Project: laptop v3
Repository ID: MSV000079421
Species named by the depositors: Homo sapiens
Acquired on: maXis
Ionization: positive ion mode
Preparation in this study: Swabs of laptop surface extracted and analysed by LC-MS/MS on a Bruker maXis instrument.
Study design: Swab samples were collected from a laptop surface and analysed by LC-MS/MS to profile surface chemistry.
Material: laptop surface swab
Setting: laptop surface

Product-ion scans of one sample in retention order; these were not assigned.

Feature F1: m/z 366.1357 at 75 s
#mz | height
109.0262 | 0.657
148.0875 | 0.614
157.0892 | 0.628
167.0343 | 0.771
167.0642 | 0.757
169.0501 | 0.728
177.1231 | 0.586
180.8744 | 0.543
183.1026 | 0.571
188.0672 | 1.000
192.1241 | 0.671
193.1259 | 0.528
202.0760 | 0.671
205.1205 | 0.628
206.1556 | 0.800
207.0989 | 0.643
210.0829 | 0.643
221.0865 | 0.628
223.9669 | 0.628
225.1052 | 0.628
228.0355 | 0.814
230.9727 | 0.785
234.0778 | 0.600
237.1086 | 0.586
243.1327 | 0.586
245.9812 | 0.757
250.0587 | 0.543
251.1261 | 0.671
262.0412 | 0.700
264.9690 | 0.671
287.0665 | 0.586
301.1465 | 0.671
314.9034 | 0.657
322.1682 | 0.628
325.0622 | 0.628
340.9479 | 0.771

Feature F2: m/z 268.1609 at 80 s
#mz | height
99.0437 | 0.550
112.0724 | 0.460
132.1098 | 0.620
140.9852 | 0.420
151.0740 | 0.530
153.0504 | 0.440
157.0869 | 0.430
158.0827 | 0.290
163.9772 | 0.530
168.1051 | 0.570
169.0449 | 0.470
178.9406 | 0.320
190.9819 | 0.310
191.8953 | 0.340
194.9791 | 0.380
197.0549 | 0.460
203.0240 | 0.340
205.2002 | 0.410
206.0785 | 0.330
206.9215 | 0.400
207.1361 | 0.290
209.0034 | 0.440
209.0868 | 0.530
210.0858 | 0.470
210.9911 | 0.410
213.1288 | 0.450
216.9957 | 0.500
225.0305 | 0.290
228.2037 | 0.460
229.2924 | 0.330
243.0303 | 0.350
249.1400 | 1.000
250.1092 | 0.380
265.1405 | 0.380
266.1550 | 0.380
266.1902 | 0.450

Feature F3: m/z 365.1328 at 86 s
#mz | height
56.0198 | 0.101
127.0373 | 0.105
136.9601 | 0.094
147.1162 | 0.108
157.9526 | 0.096
164.0611 | 0.094
170.0858 | 0.124
170.9895 | 0.091
182.0904 | 0.112
183.0972 | 0.297
187.0259 | 0.105
188.0635 | 0.094
191.0226 | 0.119
196.0049 | 0.094
207.0558 | 0.096
209.0780 | 0.101
217.0688 | 0.141
221.0745 | 0.110
221.1070 | 0.091
227.0514 | 0.101
233.1050 | 0.098
243.0955 | 0.105
245.0673 | 0.108
251.0499 | 0.094
289.0710 | 0.115
291.0183 | 0.101
308.1328 | 0.115
308.6881 | 0.094
314.0321 | 0.101
324.9723 | 0.117
344.9949 | 0.103
345.0983 | 0.101
347.0775 | 0.094
349.1812 | 0.108
363.0744 | 0.094
365.1344 | 1.000

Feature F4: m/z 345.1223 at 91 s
#mz | height
99.9939 | 0.143
105.0340 | 0.374
110.0813 | 0.098
116.9643 | 0.136
120.0817 | 0.141
123.0415 | 0.126
125.0548 | 0.106
128.9857 | 0.141
136.1538 | 0.098
143.9925 | 0.116
153.0577 | 0.151
157.0915 | 0.116
161.0920 | 0.093
163.0742 | 0.259
170.0416 | 0.128
170.0624 | 0.113
181.0468 | 0.113
181.0694 | 0.098
183.0985 | 1.000
184.0974 | 0.103
185.0126 | 0.279
185.0781 | 0.254
199.0917 | 0.106
215.0635 | 0.108
229.0423 | 0.095
232.0344 | 0.098
233.0746 | 0.131
259.0782 | 0.093
266.0801 | 0.118
271.0858 | 0.108
282.0513 | 0.101
303.1648 | 0.106
307.1596 | 0.111
327.1548 | 0.095
329.1041 | 0.093
345.1204 | 0.106

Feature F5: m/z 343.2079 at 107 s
#mz | height
59.9195 | 0.039
80.9739 | 0.045
83.8768 | 0.037
93.0823 | 0.050
104.0267 | 0.056
105.0327 | 0.077
107.0398 | 0.054
111.9586 | 0.051
118.1523 | 0.055
123.0768 | 0.064
133.0577 | 0.044
142.9017 | 0.055
151.0201 | 0.039
154.0557 | 0.035
163.0750 | 0.159
165.0904 | 0.120
166.0179 | 0.068
166.0974 | 0.052
167.1010 | 0.049
174.9726 | 0.046
175.0831 | 0.048
181.0828 | 0.037
183.0989 | 1.000
184.1040 | 0.046
185.1190 | 0.039
206.9671 | 0.055
210.8789 | 0.052
211.0089 | 0.044
223.1252 | 0.054
226.9559 | 0.039
227.0004 | 0.048
239.1275 | 0.036
246.0495 | 0.039
281.0903 | 0.038
321.1728 | 0.054
330.9610 | 0.044

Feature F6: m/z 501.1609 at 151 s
#mz | height
104.8477 | 0.161
142.0544 | 0.130
152.0851 | 0.119
166.0360 | 0.119
166.1257 | 0.119
177.0172 | 0.122
179.0257 | 0.127
195.9855 | 0.122
205.0976 | 0.125
205.2058 | 0.127
217.1597 | 0.147
219.1363 | 0.142
222.1581 | 0.119
235.1060 | 0.150
241.1372 | 0.127
242.1537 | 0.122
245.0557 | 0.130
247.1927 | 0.136
263.0851 | 0.139
265.1093 | 0.122
267.0543 | 0.127
281.1205 | 0.139
289.0779 | 0.127
299.1440 | 0.227
308.1923 | 0.150
317.0817 | 0.173
336.2130 | 0.119
340.0744 | 0.142
350.1556 | 0.156
353.1163 | 0.153
369.1096 | 0.167
375.1722 | 0.127
471.1157 | 0.125
481.1787 | 0.153
486.1467 | 0.127
501.1561 | 1.000

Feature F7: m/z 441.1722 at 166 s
#mz | height
66.9017 | 0.087
92.0567 | 0.098
107.0500 | 0.091
110.0186 | 0.091
115.0260 | 0.098
125.0836 | 0.093
132.0822 | 0.091
135.0445 | 0.102
136.9391 | 0.115
137.0621 | 0.093
146.0687 | 0.102
154.0610 | 0.102
167.0777 | 0.111
171.0621 | 0.089
174.0504 | 0.095
174.1029 | 0.085
185.0388 | 0.095
185.0837 | 0.106
187.0775 | 0.085
191.0448 | 0.085
195.0943 | 0.085
201.1269 | 0.100
205.0774 | 0.093
206.0782 | 0.156
211.0710 | 0.095
217.1038 | 0.106
219.0684 | 0.100
224.0350 | 0.108
241.1379 | 0.152
255.1370 | 0.165
267.0670 | 0.098
273.0799 | 0.098
279.1199 | 0.161
295.0861 | 0.106
305.0685 | 0.108
441.1693 | 1.000

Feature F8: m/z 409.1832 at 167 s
#mz | height
61.0764 | 0.150
100.1311 | 0.142
106.0647 | 0.203
123.0371 | 0.134
124.0383 | 0.160
125.0058 | 0.120
136.0771 | 0.155
145.0778 | 0.134
151.0347 | 0.123
158.0750 | 0.150
160.9885 | 0.139
163.0895 | 0.120
166.9004 | 0.131
173.0567 | 0.126
175.0763 | 0.179
177.0978 | 0.128
179.0787 | 0.139
184.0702 | 0.139
185.0787 | 0.144
186.9633 | 0.136
189.0710 | 0.123
191.0366 | 0.131
205.0919 | 0.123
223.0998 | 0.147
229.0542 | 0.158
232.0616 | 0.150
241.1379 | 0.211
269.0497 | 0.126
278.1593 | 0.217
279.1233 | 0.128
287.0593 | 0.166
311.0787 | 0.131
332.1231 | 0.120
345.0426 | 0.139
351.1755 | 0.230
409.1842 | 1.000

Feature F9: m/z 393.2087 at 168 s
#mz | height
50.0765 | 0.122
105.0650 | 0.100
110.9949 | 0.124
111.0406 | 0.098
115.0538 | 0.098
121.0315 | 0.108
128.0861 | 0.102
131.0499 | 0.090
132.0868 | 0.090
136.9740 | 0.090
146.1168 | 0.126
149.0179 | 0.102
149.1029 | 0.104
151.0411 | 0.169
151.0836 | 0.094
173.0994 | 0.120
181.0696 | 0.098
184.0787 | 0.120
193.0814 | 0.106
194.9705 | 0.098
195.0593 | 0.118
201.1016 | 0.130
206.9784 | 0.100
216.0824 | 0.116
230.0394 | 0.100
234.9788 | 0.102
248.0435 | 0.092
261.1531 | 0.100
265.1142 | 0.102
286.0999 | 0.092
307.1386 | 0.100
338.6710 | 0.098
349.2255 | 0.098
352.1823 | 0.112
375.1871 | 0.100
393.2085 | 1.000

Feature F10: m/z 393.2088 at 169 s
#mz | height
111.0452 | 0.074
120.8631 | 0.084
131.0513 | 0.076
132.0800 | 0.066
141.0536 | 0.070
148.0462 | 0.067
149.0280 | 0.072
158.1501 | 0.069
161.0289 | 0.070
161.0618 | 0.084
162.0728 | 0.066
165.1301 | 0.085
166.0769 | 0.077
167.0683 | 0.069
168.0431 | 0.067
173.0341 | 0.087
175.0422 | 0.067
179.0619 | 0.076
219.0966 | 0.069
222.1461 | 0.077
225.1079 | 0.117
232.0224 | 0.067
260.1452 | 0.066
268.8021 | 0.072
271.0825 | 0.067
279.0603 | 0.065
313.8735 | 0.074
317.1655 | 0.065
320.1224 | 0.066
329.1367 | 0.070
333.1533 | 0.070
335.1817 | 0.070
348.1563 | 0.085
379.2427 | 0.069
391.1956 | 0.065
393.2082 | 1.000

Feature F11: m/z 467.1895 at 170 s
#mz | height
97.9465 | 0.098
123.0395 | 0.083
153.0923 | 0.093
154.0509 | 0.091
165.0178 | 0.107
179.0737 | 0.079
181.0480 | 0.083
184.0655 | 0.079
187.0669 | 0.090
208.1132 | 0.100
214.0153 | 0.079
219.0681 | 0.078
219.1012 | 0.079
226.1237 | 0.088
237.0413 | 0.102
251.0124 | 0.081
265.1426 | 0.136
268.1540 | 0.084
277.1096 | 0.095
279.1252 | 0.102
281.1391 | 0.234
282.1430 | 0.184
283.1489 | 0.097
289.1153 | 0.105
294.1363 | 0.083
310.0455 | 0.079
319.1159 | 0.093
327.6631 | 0.083
352.1195 | 0.095
354.3620 | 0.093
388.0925 | 0.091
395.1404 | 0.086
424.2119 | 0.084
449.1799 | 0.135
461.2117 | 0.107
467.1925 | 1.000

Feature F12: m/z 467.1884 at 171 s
#mz | height
69.0181 | 0.084
102.9807 | 0.070
106.0689 | 0.080
125.0726 | 0.071
130.0403 | 0.094
140.0474 | 0.078
140.9591 | 0.084
145.0851 | 0.077
150.0929 | 0.074
155.0223 | 0.072
166.1205 | 0.068
184.0704 | 0.070
185.0460 | 0.116
185.0631 | 0.081
194.0776 | 0.078
201.0312 | 0.075
203.0635 | 0.070
211.0291 | 0.080
215.0986 | 0.075
223.1104 | 0.080
232.0655 | 0.156
232.0925 | 0.071
236.1662 | 0.078
249.0469 | 0.080
254.1253 | 0.070
262.0849 | 0.070
267.1224 | 0.077
281.1362 | 0.075
283.1083 | 0.091
283.1510 | 0.136
294.1340 | 0.080
323.1288 | 0.078
393.0122 | 0.075
426.1508 | 0.074
449.1966 | 0.111
467.1896 | 1.000
